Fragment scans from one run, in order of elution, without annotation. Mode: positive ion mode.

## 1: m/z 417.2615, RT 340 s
mz_array = [119.083,121.099,125.021,126.088,142.960,149.022,149.060,152.065,163.074,174.095,174.129,188.154,189.046,190.176,195.123,207.180,209.058,217.089,227.163,233.075,238.134,254.214,277.140,288.867,315.224,349.241,350.246,357.155,357.180,366.257,369.189,382.028,397.310,406.368,415.286,417.264]
intensity_array = [2,2,2,2,3,3,3,2,4,2,3,2,2,2,3,2,7,2,4,3,3,2,2,3,5,3,3,2,2,2,2,2,2,3,10,100]

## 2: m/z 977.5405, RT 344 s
mz_array = [147.060,161.026,172.116,201.165,214.117,227.112,228.998,253.177,300.917,330.090,345.163,357.165,365.144,390.756,435.333,454.333,460.100,473.067,503.165,511.329,521.332,584.791,610.049,660.286,665.900,700.083,727.449,760.594,766.454,778.978,795.551,821.405,854.384,940.961,975.495,977.544]
intensity_array = [3,3,3,3,3,3,4,4,4,3,3,3,3,5,4,3,4,4,4,5,3,4,4,3,4,5,4,4,4,3,3,5,6,3,3,100]

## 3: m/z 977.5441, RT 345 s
mz_array = [123.116,133.099,143.068,175.094,199.133,201.094,255.159,307.189,324.173,329.845,359.197,385.209,387.053,429.216,430.078,443.014,454.246,465.312,480.992,511.250,519.264,528.354,537.001,548.397,557.054,600.011,651.304,660.224,684.416,697.010,730.619,770.455,927.953,973.320,973.633,977.547]
intensity_array = [7,5,5,5,8,5,4,5,4,5,6,5,5,8,4,6,5,4,4,5,5,7,4,5,4,7,4,5,6,5,5,5,5,5,5,100]

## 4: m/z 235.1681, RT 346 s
mz_array = [123.033,133.103,135.078,177.096,179.106,190.961,203.776,207.057,211.937,212.939,222.061,231.088,235.167]
intensity_array = [10,11,7,6,14,6,7,7,10,7,7,8,100]

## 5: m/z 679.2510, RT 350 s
mz_array = [337.105,338.107,365.136,366.138,676.399,676.900]
intensity_array = [100,20,56,14,3,2]

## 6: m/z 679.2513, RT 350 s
mz_array = [337.105,338.106,339.111,365.135,366.141,676.408,676.905,677.409]
intensity_array = [100,18,3,56,13,5,6,2]

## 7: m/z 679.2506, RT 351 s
mz_array = [335.226,337.104,338.109,339.111,365.136,366.139,367.139,676.406,676.904,677.399]
intensity_array = [2,100,26,3,67,19,4,6,4,2]

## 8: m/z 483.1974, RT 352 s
mz_array = [133.083,141.127,147.118,157.116,177.109,179.005,233.076,234.924,237.117,248.088,251.082,251.228,261.114,273.110,283.203,312.257,313.272,315.162,319.067,327.991,349.238,351.311,353.300,365.129,395.152,399.215,421.210,424.198,426.441,462.110,480.213,480.343,481.212,481.249,481.363,483.198]
intensity_array = [5,5,5,5,7,4,7,5,11,5,5,6,5,10,7,6,7,5,5,5,5,5,6,12,5,6,5,5,5,5,8,6,12,9,6,100]

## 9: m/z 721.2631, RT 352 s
mz_array = [83.046,105.039,123.111,133.087,141.093,146.092,163.075,164.081,195.121,209.031,241.200,246.145,250.008,337.113,339.153,362.929,365.134,366.141,367.145,369.306,379.117,380.114,391.196,391.230,398.198,417.262,447.273,514.722,516.247,560.323,684.896,716.923,717.940,718.448,719.450,719.507]
intensity_array = [3,3,3,5,3,3,35,7,4,4,4,5,5,5,5,3,100,50,5,3,39,6,3,4,3,3,3,4,4,5,3,3,5,5,5,3]

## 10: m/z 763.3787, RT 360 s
mz_array = [146.982,163.075,321.146,365.135,366.141,419.275,420.278,421.232,422.235,423.236,435.081,437.083]
intensity_array = [4,3,9,27,7,13,5,100,24,2,3,2]

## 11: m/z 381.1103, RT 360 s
mz_array = [81.073,95.088,96.904,105.033,109.100,111.116,121.096,137.094,145.104,147.101,163.144,171.119,178.166,192.990,244.018,253.192,258.027,275.173,284.217,289.841,301.252,302.252,315.267,319.258,327.169,343.236,343.883,365.271,379.157,379.200,379.288,381.106]
intensity_array = [10,13,5,19,20,7,9,8,7,7,10,10,5,8,6,8,6,7,6,6,18,14,5,5,6,9,10,6,11,5,15,100]

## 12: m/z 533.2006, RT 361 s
mz_array = [105.034,163.075,197.011,215.022,301.109,362.128,363.131,364.127,399.112,503.138,504.140,521.146]
intensity_array = [4,10,2,3,5,100,11,3,5,9,2,4]

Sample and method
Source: Homo sapiens
Mass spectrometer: maXis
Preparation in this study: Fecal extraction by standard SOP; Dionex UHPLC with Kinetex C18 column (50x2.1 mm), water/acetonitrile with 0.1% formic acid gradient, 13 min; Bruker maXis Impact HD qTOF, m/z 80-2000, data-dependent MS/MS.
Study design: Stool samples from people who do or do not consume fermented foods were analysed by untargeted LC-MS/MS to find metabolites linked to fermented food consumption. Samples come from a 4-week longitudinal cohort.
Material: feces
Title: Danone fermentation study
Tags: fecal, fermentation, fermented foods
MassIVE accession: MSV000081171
